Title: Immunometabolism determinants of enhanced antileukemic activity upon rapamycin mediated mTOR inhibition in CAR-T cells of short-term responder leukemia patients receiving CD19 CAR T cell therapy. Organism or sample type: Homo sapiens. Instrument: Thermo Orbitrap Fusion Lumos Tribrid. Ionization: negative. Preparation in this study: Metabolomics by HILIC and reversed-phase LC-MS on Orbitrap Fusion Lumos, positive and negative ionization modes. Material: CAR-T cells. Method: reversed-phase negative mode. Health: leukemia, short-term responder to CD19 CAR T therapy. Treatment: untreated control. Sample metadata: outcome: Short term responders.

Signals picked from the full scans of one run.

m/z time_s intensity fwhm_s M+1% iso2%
286.976 755 1.5e5 13 - -
162.999 755 1.1e5 16 - -
340.012 755 1.1e5 4 - -
202.994 756 6.9e5 51 - -
269.139 756 3.8e5 8 - -
395.033 756 3.4e5 117 - -
169.008 756 2.7e5 63 - -
213.150 756 2.4e5 22 - -
541.014 756 1.3e5 34 - -
549.020 756 1.2e5 36 - -
294.983 756 1.2e5 9 - -
603.030 756 1.2e5 9 - -
284.980 756 3.1e5 25 - -
301.048 756 2.4e5 37 - -
267.026 756 2.0e5 67 - -
355.212 756 1.3e5 3 - -
555.008 756 1.1e5 5 - -
159.007 756 9.8e4 4 - -
271.001 757 6.0e5 66 - -
315.027 758 4.0e5 60 - -
199.134 758 3.5e5 6 - -
221.082 758 2.9e5 6 - -
211.019 758 2.6e5 34 - -
329.233 758 1.9e5 31 - -
521.260 758 1.4e5 36 - -
493.265 758 1.4e5 24 - -
241.108 758 1.2e5 11 - -
207.005 758 4.4e5 51 - -
212.997 758 3.7e5 82 - -
166.993 758 2.9e5 110 - -
260.980 758 2.8e5 16 - -
257.176 758 1.4e5 5 - -
631.023 758 1.4e5 16 - -
533.026 758 1.3e5 9 - -
551.016 758 1.2e5 5 - -
340.986 758 1.2e5 25 - -
515.035 758 1.1e5 2 - -
279.126 758 1.1e5 15 - -
531.029 758 1.1e5 9 - -
165.019 759 9.8e4 6 - -
173.118 760 3.2e5 5 - -
217.009 760 2.5e5 69 - -
589.013 760 1.6e5 11 - -
447.047 760 1.2e5 9 - -
306.983 761 2.3e5 10 - -
259.019 761 1.7e5 56 - -
179.108 761 1.3e5 3 - -
227.129 762 6.2e5 5 - -
251.092 762 5.9e5 5 - -
178.993 762 3.7e5 39 - -
237.016 762 2.5e5 73 - -
315.181 763 2.2e5 10 - -
457.244 763 1.5e5 2 - -
309.171 763 1.5e5 8 - -
283.155 763 1.3e5 7 - -
183.139 763 1.2e5 2 - -
402.984 763 1.2e5 7 - -
329.161 763 1.5e5 137 - -
415.234 763 1.3e5 9 - -
497.045 763 1.2e5 4 - -
129.056 763 1.2e5 7 - -
297.047 764 5.1e5 4 - -
319.039 764 5.9e5 36 - -
269.022 764 4.4e5 49 - -
249.016 764 3.4e5 58 - -
299.032 764 2.2e5 47 - -
239.014 764 2.1e5 133 - -
173.082 764 1.5e5 5 - -
225.150 764 1.3e5 5 - -
129.936 764 1.2e5 8 - -
245.103 764 1.2e5 5 - -
388.987 764 1.2e5 4 - -
343.020 765 6.2e5 68 - -
325.202 765 3.5e5 38 - -
162.999 765 2.6e5 7 - -
181.008 765 1.5e5 33 - -
195.005 765 1.4e5 4 - -
391.197 765 1.4e5 14 - -
431.229 765 1.3e5 2 - -
340.012 765 1.2e5 3 - -
422.991 765 1.2e5 27 - -
529.031 765 1.1e5 4 - -
473.239 765 1.5e5 3 - -
285.016 767 4.5e5 75 - -
275.013 767 3.4e5 59 - -
329.043 767 1.5e5 43 - -
458.990 767 1.3e5 12 - -
521.260 767 1.2e5 3 - -
280.985 767 7.0e5 52 - -
154.993 767 3.9e5 86 - -
289.028 767 2.6e5 41 - -
311.033 767 1.7e5 30 - -
268.192 767 1.6e5 2 - -
201.015 767 1.5e5 34 - -
287.186 767 1.4e5 6 - -
441.057 767 1.2e5 3 - -
255.160 768 2.8e5 8 - -
269.176 768 2.3e5 29 - -
326.188 768 1.4e5 42 - -
551.016 768 1.4e5 7 - -
